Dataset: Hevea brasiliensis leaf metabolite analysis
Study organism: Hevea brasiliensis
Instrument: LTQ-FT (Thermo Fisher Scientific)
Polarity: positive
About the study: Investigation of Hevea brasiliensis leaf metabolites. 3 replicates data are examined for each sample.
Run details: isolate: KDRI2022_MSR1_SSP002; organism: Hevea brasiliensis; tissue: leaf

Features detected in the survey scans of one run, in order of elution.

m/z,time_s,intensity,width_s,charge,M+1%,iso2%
311.992,2061,5.3e3,22,-,-,-
501.101,2063,7.6e3,8,-,-,-
570.827,2063,5.3e3,14,-,-,-
655.237,2064,3.1e4,10,1,50,-
469.354,2064,2.5e4,11,-,-,-
271.188,2064,2.0e4,11,-,-,-
304.635,2064,1.0e4,4,-,-,-
479.119,2064,1.0e4,8,-,-,-
650.281,2064,8.2e3,8,-,-,-
1103.703,2064,5.8e3,36,-,-,-
577.205,2066,2.9e4,10,1,36,-
1123.647,2066,1.6e4,63,1,71,-
380.029,2066,1.3e4,11,-,-,-
577.182,2066,6.0e3,7,-,-,-
572.250,2067,8.5e3,8,-,-,-
541.281,2067,5.9e3,11,-,-,-
561.158,2068,1.7e4,11,-,-,-
769.256,2068,1.3e4,11,1,49,-
607.215,2068,8.4e3,8,-,-,-
769.230,2068,8.0e3,12,-,-,-
556.203,2070,7.6e3,12,-,-,-
309.004,2070,7.5e3,17,-,-,-
298.189,2070,5.7e3,15,-,-,-
271.188,2071,2.0e4,10,-,-,-
729.263,2071,1.1e4,10,-,-,-
771.285,2071,9.7e3,14,-,-,-
688.244,2071,9.6e3,7,-,-,-
764.299,2071,9.4e3,11,-,-,-
377.032,2071,7.5e3,6,-,-,-
764.314,2073,3.3e4,15,1,36,-
236.184,2073,2.4e4,22,-,-,-
766.329,2073,1.3e4,10,-,-,-
540.946,2073,1.1e4,11,-,-,-
249.206,2073,9.5e3,7,-,-,-
764.275,2073,8.5e3,15,1,45,-
305.136,2073,7.5e3,49,-,-,-
405.447,2073,6.9e3,148,-,-,-
729.241,2073,6.5e3,11,-,-,-
208.039,2073,6.3e3,18,-,-,-
579.171,2074,1.1e4,6,-,-,-
612.209,2074,9.7e3,87,-,-,-
682.247,2074,8.8e3,6,-,-,-
811.903,2074,8.6e3,25,-,-,-
266.233,2074,6.7e3,17,-,-,-
639.205,2074,6.2e3,8,-,-,-
399.199,2075,3.1e4,8,-,-,-
405.208,2075,8.6e3,38,-,-,-
399.188,2075,7.2e3,6,-,-,-
399.195,2075,7.0e3,7,-,-,-
665.282,2077,3.2e4,7,1,22,-
379.039,2077,3.0e4,25,-,-,-
469.354,2077,2.9e4,8,-,-,-
611.288,2077,2.4e4,201,-,-,-
605.221,2077,1.9e4,7,-,-,-
271.188,2077,1.9e4,6,-,-,-
376.043,2077,1.7e4,14,-,-,-
436.290,2077,1.7e4,6,-,-,-
304.641,2077,1.5e4,22,2,50,-
600.266,2077,1.4e4,10,-,-,-
553.261,2077,1.2e4,18,-,-,-
609.232,2077,9.0e3,8,-,-,-
394.244,2077,8.1e3,7,-,-,-
405.459,2077,6.3e3,53,-,-,-
851.311,2077,6.0e3,21,-,-,-
821.407,2078,1.5e4,140,1,59,-
541.281,2078,6.2e3,6,-,-,-
495.168,2079,1.5e4,10,1,25,-
620.271,2079,7.2e3,18,-,-,-
490.228,2081,2.7e4,8,-,-,-
473.202,2081,2.7e4,10,-,-,-
551.304,2081,2.7e4,18,1,32,-
546.349,2081,1.3e4,14,-,-,-
304.643,2081,1.3e4,10,-,-,-
304.635,2081,9.2e3,22,-,-,-
610.214,2084,3.4e4,10,1,27,-
615.159,2084,9.5e3,7,-,-,-
573.195,2084,8.7e3,7,-,-,-
615.144,2084,8.1e3,7,-,-,-
593.187,2084,7.1e3,7,-,-,-
610.189,2084,6.7e3,7,-,-,-
249.206,2085,9.7e3,19,-,-,-
387.129,2085,8.9e3,7,-,-,-
208.039,2085,5.9e3,18,-,-,-
625.226,2086,2.6e4,19,1,26,-
236.184,2086,1.8e4,40,-,-,-
821.300,2088,1.9e4,12,-,-,-
470.357,2088,1.1e4,40,-,-,-
559.309,2088,7.0e3,25,-,-,-
635.325,2088,6.5e3,7,-,-,-
803.289,2088,6.2e3,14,-,-,-
587.304,2089,2.4e4,8,-,-,-
547.311,2089,1.4e4,8,-,-,-
607.215,2091,2.4e4,8,-,-,-
585.233,2091,5.7e3,26,-,-,-
271.188,2092,1.9e4,21,1,18,-
822.305,2092,6.7e3,33,-,-,-
572.250,2093,7.1e3,7,-,-,-
1120.729,2093,6.8e3,68,-,-,-
469.354,2095,2.7e4,30,-,-,-
1092.560,2095,1.0e4,7,-,-,-
